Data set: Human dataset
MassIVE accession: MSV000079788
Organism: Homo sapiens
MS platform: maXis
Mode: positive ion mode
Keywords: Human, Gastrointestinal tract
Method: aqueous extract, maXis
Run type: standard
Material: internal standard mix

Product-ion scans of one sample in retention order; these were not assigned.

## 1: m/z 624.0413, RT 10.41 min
624.0401 36
622.0362 999
558.0215 44
541.0113 28
540.0121 193
477.9935 64
475.9976 37
455.9922 37
415.9746 22
413.9839 32
393.9733 39
331.9568 29

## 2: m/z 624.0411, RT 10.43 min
624.0445 24
622.0364 999
558.0238 73
541.0201 27
540.0125 184
477.9932 76
475.9997 35
455.9900 40
415.9755 23
413.9833 35
393.9767 49
351.9601 31
331.9603 27
289.9462 21

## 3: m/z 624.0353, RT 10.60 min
624.0308 27
622.0303 999
558.0172 51
540.0063 130
477.9890 67
475.9933 33
455.9881 30
415.9715 32
413.9763 33
393.9686 30
331.9518 21
289.9420 27

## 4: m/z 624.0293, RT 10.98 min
624.0351 27
622.0294 999
558.0155 47
541.0103 26
540.0043 164
477.9901 49
475.9947 46
457.9803 23
455.9875 27
415.9703 24
413.9747 25
393.9699 34
331.9533 30

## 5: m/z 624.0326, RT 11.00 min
624.0352 41
622.0294 999
558.0166 79
541.0093 27
540.0066 148
477.9890 62
475.9919 41
455.9885 37
415.9695 35
413.9760 25
393.9702 41
331.9537 33

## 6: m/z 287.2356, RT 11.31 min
287.2333 999
285.2209 392
269.2271 409
259.2041 318
229.1622 360
220.8732 291
214.8802 245
213.1635 326
210.8859 377
201.1633 353
192.8721 365
175.1128 247
173.1299 370
159.1176 274
151.1144 235
150.9629 242
143.0919 299
135.0758 235
131.0824 282
119.0850 247
117.0704 242
115.9631 409

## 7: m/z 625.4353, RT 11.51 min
623.0331 419
622.0304 999
559.0187 32
558.0142 30
541.0043 71
540.0026 173
478.9913 47
477.9910 79
475.9977 29
455.9898 33
415.9719 28
393.9706 64
373.9585 24
353.9549 20
331.9520 30
310.1520 30
289.9381 36
287.9431 33
274.9343 20
125.9922 25

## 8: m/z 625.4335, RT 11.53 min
623.1326 32
623.0322 477
622.0284 999
559.0228 29
558.0123 34
541.0081 81
540.0042 195
477.9897 66
475.9974 50
456.9786 27
455.9850 83
415.9693 49
414.9810 35
413.9741 35
393.9707 54
331.9551 37
329.9616 35
311.1658 27
310.1617 33
289.9431 30
202.0312 31
188.0150 31

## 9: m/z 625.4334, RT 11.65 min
623.0306 363
622.0294 999
559.0239 25
558.0156 47
541.0115 53
540.0055 170
477.9861 80
476.9897 26
475.9941 46
457.9860 24
455.9855 54
415.9724 35
413.9744 76
396.9617 23
393.9727 37
331.9562 49
311.9495 30
290.9283 23
289.9409 27
274.9218 29
248.9165 27
247.9346 33

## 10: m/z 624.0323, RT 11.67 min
624.0323 46
622.0286 999
558.0135 67
541.0071 27
540.0053 189
477.9893 66
475.9901 42
455.9861 45
413.9761 21
393.9703 40
331.9536 25

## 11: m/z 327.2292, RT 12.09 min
327.2302 999
261.8926 185
243.8764 194
242.8477 106
240.8713 111
235.8945 139
233.8980 235
230.8641 118
228.8962 159
220.8625 287
215.8913 175
211.1055 116
210.8774 170
201.1294 116
198.9618 109
194.8893 109
192.8752 213
164.1514 106
150.1459 116
129.0586 109
115.9706 126
102.9558 140

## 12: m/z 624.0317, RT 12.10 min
624.0355 37
622.0295 999
558.0183 45
541.0130 22
540.0037 124
477.9865 60
475.9941 34
455.9861 21
415.9720 25
393.9668 46
331.9537 22
289.9468 27

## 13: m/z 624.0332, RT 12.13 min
624.0386 21
622.0286 999
558.0159 59
541.0084 35
540.0039 119
477.9891 58
475.9962 20
457.9872 20
455.9836 28
415.9744 29
393.9702 30
331.9506 27

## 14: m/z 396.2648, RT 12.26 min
381.2440 500
379.2628 533
339.1981 265
323.1951 257
313.1594 222
257.1918 342
230.1642 215
229.1573 999
199.0201 209
185.0080 281
184.9814 283
181.0535 216
179.0037 257
177.0034 226
174.9872 290
170.9944 346
158.9948 229
156.9826 296
153.0878 189
115.9640 372
111.0820 370
98.9639 250

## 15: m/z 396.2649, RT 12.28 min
381.2528 304
380.2659 240
379.2632 999
351.1877 254
323.2052 269
313.1664 304
283.1252 217
229.1573 836
211.1466 271
204.1130 246
203.0185 232
201.0198 215
199.0242 366
189.0077 385
185.0089 356
181.0492 320
174.9893 360
170.9944 538
158.9947 302
156.9735 246
128.0070 232
125.0967 219

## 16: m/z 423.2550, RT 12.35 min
359.2113 298
341.2009 343
227.0613 283
199.0279 283
199.0018 311
195.0685 394
189.0060 999
185.0116 546
184.9855 659
181.0506 535
177.0074 396
176.9872 369
174.9931 770
173.0114 670
172.9909 356
170.9968 546
167.0372 310
158.9966 758
157.0150 442
156.9795 544
153.0224 288
131.0013 385

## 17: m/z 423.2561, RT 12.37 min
377.2272 326
359.2094 446
342.2009 283
341.2007 573
213.0413 249
203.0239 312
199.0287 323
199.0040 333
189.0067 933
185.0127 381
184.9882 330
181.0532 330
174.9928 747
173.0128 999
170.9967 594
167.0366 441
160.9901 335
158.9970 506
145.0160 258
139.0108 266
126.9686 325
116.9752 323

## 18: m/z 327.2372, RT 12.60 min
327.2367 999
325.2237 124
311.0275 96
286.2952 149
285.2848 187
284.2993 170
256.8912 96
256.2635 196
238.8821 125
235.9194 118
235.8888 93
233.8721 100
222.8784 97
219.8736 110
215.8910 146
202.8668 96
159.0843 100
115.9664 96
111.1228 106
111.0816 99
98.9622 99
95.0895 145

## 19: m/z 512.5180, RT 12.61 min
512.5164 378
449.0425 151
417.2525 118
328.2478 111
311.2970 189
306.7932 134
294.8136 126
286.0501 111
284.8090 126
284.2747 241
283.2710 793
274.2713 115
257.2779 130
256.2670 999
229.2209 136
228.2360 160
228.0629 113
200.8898 126
144.9900 113
141.0039 132
137.0571 115
133.0516 120

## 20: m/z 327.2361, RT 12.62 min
327.2361 999
285.2853 524
278.8496 123
273.1334 163
263.8962 128
261.8967 298
252.9428 121
244.8895 125
238.8865 200
235.9065 126
233.9015 229
222.8743 123
220.8663 114
212.8815 121
210.8960 211
186.1393 128
177.1666 179
144.9869 152
133.9765 126
117.9630 161
115.9749 117
109.1053 137

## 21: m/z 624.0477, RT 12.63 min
624.0468 27
622.0427 999
558.0291 49
540.0164 117
478.0007 49
476.0046 29
455.9934 26
415.9820 28
413.9829 25
393.9774 28
331.9611 33

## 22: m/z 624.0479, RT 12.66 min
624.0465 38
622.0396 999
558.0264 45
541.0228 26
540.0152 133
477.9938 74
476.0001 33
455.9951 31
415.9803 22
413.9801 32
393.9760 73
331.9576 24

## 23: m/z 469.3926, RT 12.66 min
469.3949 999
467.5450 80
396.4591 87
380.2195 68
367.7306 70
332.9501 78
328.8461 87
235.8955 73
205.0136 74
188.0108 81
185.0118 71
183.0756 77
180.9865 151
175.9254 67
171.0273 72
156.9911 81
141.0048 73
132.1141 74
130.9833 89
118.9701 71
113.9776 68
96.0816 78

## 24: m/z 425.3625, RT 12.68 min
425.3633 999
359.2231 197
341.2018 213
199.0289 229
199.0039 242
191.0048 224
189.0079 495
185.0123 258
185.0066 303
183.0467 190
176.9933 359
174.9946 458
173.0120 298
172.9936 242
171.9982 189
170.9969 451
158.9958 538
145.0182 174
143.0014 247
141.9943 193
131.0006 248
98.9659 218

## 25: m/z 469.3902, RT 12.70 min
469.3879 999
408.4240 119
389.0828 104
362.2189 101
343.1797 104
310.9843 108
310.1961 106
301.1432 99
251.0723 126
247.1819 201
217.0882 122
204.0831 102
201.0260 235
194.9557 108
185.0142 106
178.1277 128
174.9905 99
161.9883 135
154.0209 104
139.1316 129
109.1091 115
107.0858 131

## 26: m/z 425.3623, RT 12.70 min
425.3613 999
243.0884 233
201.0265 180
199.0290 245
191.0176 185
189.0101 290
187.0039 242
185.0696 167
185.0102 193
184.9897 234
181.0554 176
176.9878 190
174.9924 340
173.0111 212
172.9907 186
170.9941 415
162.9749 190
160.9918 248
158.9955 370
153.0207 291
141.9932 202
126.9790 171

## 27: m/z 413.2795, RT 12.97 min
413.2797 999
353.8354 107
302.1562 266
301.1515 423
293.0841 98
250.0676 97
244.8923 90
216.0248 93
204.1470 98
189.0233 168
184.0159 97
174.0037 88
172.0114 95
171.1184 97
171.0206 97
152.0593 100
149.0229 105
131.0833 100
125.0684 100
121.1034 93
111.0384 113
109.1051 92

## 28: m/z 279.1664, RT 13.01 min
279.1684 61
277.2619 88
277.2156 63
235.9118 67
235.8813 125
233.1052 67
227.8724 67
215.8906 72
193.0965 66
186.8772 72
174.9098 63
167.0347 131
154.9309 67
153.1226 63
150.0339 60
149.0295 999
147.1291 84
121.0325 104
119.9621 65
119.0928 106
106.0662 60
95.0921 77

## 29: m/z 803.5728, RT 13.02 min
547.6960 70
461.7755 78
435.0288 72
417.6761 98
415.2909 88
414.7481 71
414.2813 365
413.2770 999
375.1461 70
351.2454 72
337.1985 71
327.2281 97
302.1542 108
301.2050 71
301.1485 126
273.0841 79
267.1092 71
264.1158 86
257.3083 88
184.0821 121
152.9972 76
149.0314 75

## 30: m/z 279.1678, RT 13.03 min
277.2688 87
265.2673 90
233.9013 83
231.1249 90
220.1348 84
215.1438 86
199.8827 87
191.0867 83
191.0114 75
182.0396 75
173.1003 83
173.0561 96
157.1011 110
155.0697 101
150.0316 175
149.0276 999
135.1217 87
128.9710 75
121.0303 86
117.0776 115
110.0750 75
107.0903 78

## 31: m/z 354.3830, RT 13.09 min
354.3817 999
336.1956 88
315.8157 89
285.3035 154
284.3027 410
279.1917 86
257.1618 103
256.9355 102
211.1215 99
209.1908 97
187.1137 89
181.1341 85
177.1672 89
176.9926 97
172.1758 100
158.1791 86
155.0052 92
130.1180 88
121.1057 179
121.0663 113
116.0538 88
95.0883 109

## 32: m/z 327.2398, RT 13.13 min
327.2394 999
325.2278 159
256.2827 104
249.1506 88
244.8965 92
236.8958 85
233.9082 117
225.8872 148
220.8714 129
208.9090 87
194.8793 116
192.8796 144
177.1809 95
163.1550 85
159.0803 137
158.1665 91
132.8667 96
131.1106 91
127.1129 81
123.1463 93
105.0716 93
93.0753 88

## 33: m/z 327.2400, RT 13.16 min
327.2390 999
325.2265 155
284.3029 205
245.8922 163
239.1682 98
238.8870 166
234.9041 112
233.9312 104
232.8774 137
230.9069 101
224.1100 98
215.8942 150
214.9014 99
204.8695 116
192.9278 99
192.8764 169
191.1978 119
176.8629 120
135.1219 116
125.0794 114
115.9704 166
95.0881 111

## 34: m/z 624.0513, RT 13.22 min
624.0554 40
622.0483 999
558.0327 41
540.0218 127
477.9997 72
476.0072 33
456.0038 37
415.9832 33
393.9833 42
373.9764 20
331.9637 33
289.9518 21

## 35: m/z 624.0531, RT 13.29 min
624.0509 30
622.0494 999
558.0332 62
541.0277 22
540.0240 177
478.0066 77
476.0124 48
456.0031 46
415.9859 33
413.9906 29
393.9826 47
351.9689 24
331.9645 28

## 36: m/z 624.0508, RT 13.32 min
624.0552 29
622.0490 999
558.0306 44
540.0233 141
478.0028 52
476.0099 26
456.0017 29
415.9861 20
413.9925 26
393.9806 43
351.9705 28
331.9658 43
289.9525 23
269.9420 20

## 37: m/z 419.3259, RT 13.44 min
417.3793 123
381.1280 92
374.3171 81
294.0980 89
279.2336 74
279.1439 77
275.1662 99
259.7394 72
251.1271 86
223.1194 94
207.1192 98
190.0226 74
184.0745 108
170.9955 132
167.0417 101
161.0236 72
150.0271 153
149.1243 77
149.0612 79
149.0282 999
135.9264 79
121.0351 86

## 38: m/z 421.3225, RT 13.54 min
421.3216 999
406.6736 62
378.3933 61
375.2678 51
366.2671 89
365.2566 224
338.9845 59
310.2296 51
309.1880 58
309.1452 52
289.1342 52
267.1861 49
253.1218 59
251.0484 67
235.0994 59
219.1438 80
180.1768 56
171.0010 94
150.0300 51
149.0255 190
146.9865 48
131.0032 89

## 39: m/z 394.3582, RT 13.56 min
394.3575 999
349.2466 11
326.2804 9
324.2699 15
323.2670 127
322.2622 210
306.3384 9
284.2285 9
252.1848 10
251.1705 14
193.2009 10
189.1169 9
189.0096 11
187.0179 10
151.9487 9
149.0283 14
135.1056 23
134.1000 119
133.0920 13
125.1303 10
106.0715 16
95.0918 9

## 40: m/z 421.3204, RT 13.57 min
421.3216 999
405.2921 162
383.8926 121
366.2615 298
365.2592 753
341.2004 160
309.1934 213
297.9493 148
283.1806 133
212.9646 133
206.0709 146
203.0290 140
185.0145 129
181.0488 125
175.0011 135
173.0146 217
172.0005 123
150.0253 224
149.0289 470
142.0473 121
141.1083 142
110.1017 125

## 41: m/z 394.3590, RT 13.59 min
394.3592 999
324.2698 14
323.2679 95
322.2626 202
252.1821 9
251.1729 19
148.1164 5
135.1042 18
134.1012 171
106.0694 12

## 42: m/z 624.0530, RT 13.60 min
624.0535 37
622.0500 999
558.0321 59
540.0217 177
478.0029 65
476.0084 36
456.0028 43
415.9871 34
413.9880 37
393.9814 44
351.9703 30
331.9629 23

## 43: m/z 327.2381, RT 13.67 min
327.2375 999
325.3311 131
325.2198 102
311.1828 125
256.2754 92
255.1755 99
255.1438 105
246.8865 123
239.8783 142
238.8996 110
237.8966 178
235.9019 94
232.8745 105
220.8797 162
215.8928 131
192.9494 130
192.8804 96
191.0902 99
161.1070 105
153.1366 104
149.1366 108
114.0959 91

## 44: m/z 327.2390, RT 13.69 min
327.2386 999
325.3508 112
325.2222 195
268.1294 106
265.2501 104
258.8915 106
242.1761 116
239.1619 120
237.9059 122
233.9055 172
223.8696 137
217.9043 130
215.8969 128
214.2225 102
210.8881 114
204.8600 116
192.2213 102
173.1061 133
163.1546 133
135.0636 156
115.9688 102
102.9589 106

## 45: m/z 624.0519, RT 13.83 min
624.0555 29
622.0474 999
558.0326 46
540.0214 158
478.0035 65
476.0086 41
455.9988 39
415.9833 26
393.9825 51
351.9713 23
287.9563 20

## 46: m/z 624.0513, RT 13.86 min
624.0546 25
622.0485 999
558.0315 60
540.0227 128
478.0043 60
476.0062 45
456.0005 29
415.9830 27
413.9877 38
393.9842 41
351.9686 21
331.9600 34

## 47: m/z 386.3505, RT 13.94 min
386.3529 999
373.1412 107
321.3227 109
304.3200 177
303.2252 107
283.7827 102
276.2653 103
256.1543 100
244.1707 115
230.1516 111
215.1309 126
207.0735 126
181.1680 111
177.1638 196
165.1894 111
146.0142 157
142.1253 122
139.1185 115
129.1171 100
114.0959 107
94.0806 142
69.0741 131

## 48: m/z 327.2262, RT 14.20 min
327.2250 999
325.2123 118
312.2024 85
284.2938 111
260.8430 83
238.8792 85
235.8923 85
233.9028 138
230.8725 115
223.1560 97
220.8696 131
217.9077 106
215.8909 124
202.8643 90
183.1172 100
162.0536 100
157.1087 104
155.1376 92
138.0106 88
126.9622 111
123.0951 88
116.9696 83

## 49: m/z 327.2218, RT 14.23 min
327.2203 999
325.2054 249
284.2905 259
271.0533 155
261.8840 110
251.9125 103
246.8681 99
243.8786 125
238.8710 127
233.8924 151
230.8556 101
228.8970 110
210.8737 162
199.1489 110
175.1081 115
163.0221 113
161.0914 125
155.0168 141
134.0792 124
121.0981 101
115.9599 104
109.0994 99

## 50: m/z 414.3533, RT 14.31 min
414.3527 999
395.2731 59
393.4294 59
386.3181 59
385.3225 49
371.1113 50
332.9849 59
322.8885 52
260.1278 56
247.1747 54
246.1679 49
230.1501 64
193.0707 54
171.9984 51
171.2201 50
169.0730 73
163.0665 57
158.9554 62
123.1061 58
119.0813 172
116.0450 81
107.9580 58

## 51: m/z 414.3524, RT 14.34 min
414.3528 999
412.3298 124
398.2452 80
371.2157 80
371.1615 84
369.2683 86
357.1353 87
324.0529 77
320.1573 80
283.1255 77
271.1803 77
265.1942 80
189.0806 90
185.1085 75
177.0817 84
172.1067 275
135.0764 114
123.1123 84
121.0085 87
120.0832 77
119.0812 77
114.0234 92

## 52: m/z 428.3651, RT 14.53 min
428.3643 999
426.3342 85
426.2498 51
348.1662 53
337.1430 44
327.2050 51
321.8922 72
313.1721 48
259.1252 47
258.1726 45
245.1041 44
244.1590 46
231.1524 44
229.0328 46
207.1532 46
186.9937 43
181.0169 57
165.0197 49
147.1160 46
135.1120 57
105.0663 48
101.0570 52

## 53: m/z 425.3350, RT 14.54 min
425.3375 999
423.2298 284
383.2602 260
365.3031 323
357.8799 333
344.2643 269
344.1389 264
335.1633 264
255.0903 313
216.1314 255
199.0099 255
192.9937 353
186.0084 260
185.0007 500
184.1102 333
174.9798 358
158.9785 313
155.0334 255
145.0164 279
121.0948 250
118.9781 299
95.0856 284

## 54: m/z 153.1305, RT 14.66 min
153.1296 999
151.1235 138
137.1010 111
136.0936 89
125.1020 82
111.0790 120
109.0728 109
98.0802 85
97.0808 84
96.0791 111

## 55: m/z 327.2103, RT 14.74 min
327.2126 999
325.2048 86
324.9525 81
261.8781 119
246.1136 86
237.8889 106
233.8905 133
220.8610 127
212.8625 80
192.8622 130
176.0976 76
171.1060 74
164.1299 81
151.1137 106
150.0235 90
148.0821 83
144.9998 78
130.9945 83
129.9864 87
124.0769 73
103.0127 80
87.1065 76

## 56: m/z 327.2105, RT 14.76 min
327.2124 999
325.1941 159
262.8986 71
261.8843 80
251.8877 88
248.1069 64
238.1493 65
236.8811 82
235.8830 72
233.8879 85
222.8484 78
215.8761 115
212.8664 100
212.1061 63
210.8709 191
185.1203 64
181.1501 68
174.8573 66
167.9099 68
166.0913 70
164.0890 74
115.9601 121

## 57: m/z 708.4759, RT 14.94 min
665.4169 178
664.4131 495
663.4157 869
609.3613 221
608.3652 342
607.3589 530
553.2986 104
552.3002 274
551.2997 999
497.2511 84
496.2455 152
495.2395 599
476.9630 74
471.1292 77
440.2854 80
439.1821 231
329.2242 68
325.9576 68
325.2044 81
310.1207 80
285.8666 74
256.0797 73

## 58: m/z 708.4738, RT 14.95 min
665.4269 108
664.4166 448
663.4163 631
609.3629 144
608.3624 390
608.3026 73
607.3587 999
552.3093 392
551.2991 826
550.9052 56
542.1506 55
497.2471 66
496.2420 263
495.2398 607
473.1411 62
446.0341 53
440.1908 52
439.1758 184
433.0575 75
291.2143 51
190.8971 102
165.0789 73

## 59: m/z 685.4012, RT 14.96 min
685.3971 999
683.3967 72
682.3802 55
607.3666 55
516.2399 51
515.0438 71
505.0467 55
489.5156 78
451.1238 60
440.1847 57
435.4102 55
403.9751 56
402.1235 57
399.0641 58
345.1843 56
344.9959 69
329.0290 77
291.8014 55
220.9865 68
204.9796 57
192.8894 58
190.8878 63

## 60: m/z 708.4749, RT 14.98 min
665.4293 104
664.5925 65
664.4239 436
663.4224 674
609.3628 145
608.3597 436
607.4296 68
607.3593 846
553.3047 119
552.3019 489
551.2972 999
497.2579 94
496.2396 354
495.2408 828
473.1335 67
441.1854 95
439.1870 338
383.1186 85
363.2109 65
208.8772 68
168.0241 66
139.1370 65

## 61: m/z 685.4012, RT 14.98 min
685.3969 999
683.4705 96
683.3854 165
683.2938 65
617.3826 60
554.2987 70
552.3022 75
541.5827 80
519.2293 82
505.1997 66
497.2475 66
401.1166 78
392.0638 65
369.0262 102
359.1726 60
355.1532 80
354.9509 60
288.1330 63
275.0817 88
212.9068 84
190.8845 88
158.9568 63

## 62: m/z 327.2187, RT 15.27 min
327.2201 999
325.1988 193
307.1205 97
285.2151 122
267.2155 101
264.0860 79
261.8949 92
261.8741 82
251.9013 155
243.8754 111
233.8946 199
230.8622 144
220.8656 104
215.8836 129
209.0911 78
202.8637 88
192.8641 132
184.2038 86
158.9572 101
157.9816 100
152.0080 100
100.9517 81

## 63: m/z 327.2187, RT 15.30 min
327.2200 999
325.2819 113
325.2027 222
300.8929 139
261.8878 154
257.1646 124
253.8977 111
253.1577 180
245.8743 122
240.8841 120
233.9088 118
233.8894 161
233.1240 115
217.8768 117
215.8803 198
210.8780 276
202.8589 111
188.1365 126
186.2193 128
175.8541 115
160.1653 115
105.0935 144
